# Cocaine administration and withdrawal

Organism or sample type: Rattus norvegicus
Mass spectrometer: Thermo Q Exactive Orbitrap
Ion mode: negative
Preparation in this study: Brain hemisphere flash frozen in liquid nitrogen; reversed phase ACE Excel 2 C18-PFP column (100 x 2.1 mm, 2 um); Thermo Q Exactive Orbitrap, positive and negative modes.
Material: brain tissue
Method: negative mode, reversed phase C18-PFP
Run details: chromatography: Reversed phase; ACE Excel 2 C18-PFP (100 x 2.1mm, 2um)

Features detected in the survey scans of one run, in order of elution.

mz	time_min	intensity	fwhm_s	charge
824.4	5.26	6.7e3	5	-
966.2	5.26	6.0e3	2	-
744.0	5.26	5.9e3	3	-
306.2	5.26	5.5e3	4	-
321.1	5.27	2.5e4	3	-
884.4	5.27	1.5e4	4	-
883.5	5.27	1.4e4	1	-
778.4	5.27	1.3e4	4	1
396.4	5.27	1.2e4	5	-
730.2	5.27	1.1e4	8	-
389.2	5.27	1.1e4	6	-
973.8	5.27	9.8e3	5	-
700.5	5.27	9.5e3	4	-
606.1	5.27	8.4e3	2	-
377.3	5.27	7.9e3	4	-
485.4	5.27	7.3e3	4	-
453.5	5.27	6.9e3	3	-
484.3	5.27	6.6e3	3	-
832.7	5.27	6.6e3	3	-
570.1	5.27	6.0e3	2	-
525.4	5.27	5.5e3	6	-
383.0	5.27	2.2e4	2	-
372.5	5.27	1.7e4	1	-
639.3	5.27	1.4e4	3	-
906.4	5.27	1.3e4	5	-
371.3	5.27	1.3e4	2	-
816.2	5.27	1.3e4	4	-
849.3	5.27	1.2e4	4	-
949.6	5.27	1.2e4	5	-
729.6	5.27	1.1e4	7	-
826.7	5.27	9.9e3	6	-
748.5	5.27	9.6e3	3	-
742.2	5.27	9.5e3	4	-
774.7	5.27	9.3e3	6	1
476.5	5.27	8.4e3	3	-
972.3	5.27	8.2e3	2	-
712.5	5.27	7.0e3	5	-
370.3	5.27	6.8e3	2	-
969.2	5.27	6.2e3	7	-
794.5	5.27	5.7e3	2	-
951.2	5.28	2.9e4	6	-
607.0	5.28	2.2e4	2	1
309.3	5.28	1.4e4	3	-
847.5	5.28	1.4e4	8	-
113.0	5.28	1.3e4	2	-
500.6	5.28	1.3e4	5	-
867.2	5.28	8.2e3	2	-
499.3	5.28	6.9e3	4	-
686.1	5.28	6.1e3	2	-
994.3	5.28	6.0e3	3	-
417.9	5.28	5.6e3	2	-
798.4	5.28	5.5e3	2	-
874.2	5.28	3.1e4	2	-
269.2	5.28	2.8e4	2	-
952.6	5.28	2.4e4	3	-
284.4	5.28	2.0e4	3	-
503.2	5.28	1.7e4	2	1
257.3	5.28	1.6e4	2	-
640.3	5.28	1.2e4	2	1
622.7	5.28	1.2e4	2	-
323.2	5.28	1.0e4	6	-
456.5	5.28	1.0e4	4	-
702.5	5.28	9.9e3	3	-
806.9	5.28	8.0e3	4	-
967.0	5.28	7.0e3	4	-
933.4	5.28	6.9e3	7	-
736.9	5.28	6.9e3	3	-
913.9	5.28	6.6e3	4	-
833.5	5.28	5.6e3	5	-
928.7	5.29	2.6e4	3	1
904.5	5.29	2.6e4	5	-
887.5	5.29	1.6e4	3	-
292.3	5.29	1.4e4	2	-
472.4	5.29	1.2e4	2	-
666.5	5.29	1.2e4	3	-
675.7	5.29	8.6e3	3	-
995.6	5.29	8.0e3	3	-
708.2	5.29	5.8e3	3	-
951.7	5.30	1.8e4	7	-
672.7	5.30	1.5e4	2	-
919.2	5.30	1.4e4	4	-
652.4	5.30	1.2e4	3	-
942.0	5.30	1.1e4	5	-
540.3	5.30	1.1e4	1	-
790.4	5.30	1.1e4	3	-
752.6	5.30	9.2e3	3	-
264.2	5.30	8.8e3	3	-
643.3	5.30	8.1e3	2	-
756.6	5.30	7.0e3	1	-
687.7	5.30	2.3e4	6	-
958.9	5.30	1.7e4	2	-
659.0	5.30	1.7e4	3	-
637.1	5.30	1.6e4	2	-
623.3	5.30	1.3e4	3	-
427.5	5.30	1.3e4	1	-
401.2	5.30	1.1e4	6	-
393.4	5.30	1.1e4	3	-
471.3	5.30	6.3e3	4	-
855.3	5.30	5.5e3	3	-
792.2	5.31	3.5e4	16	-
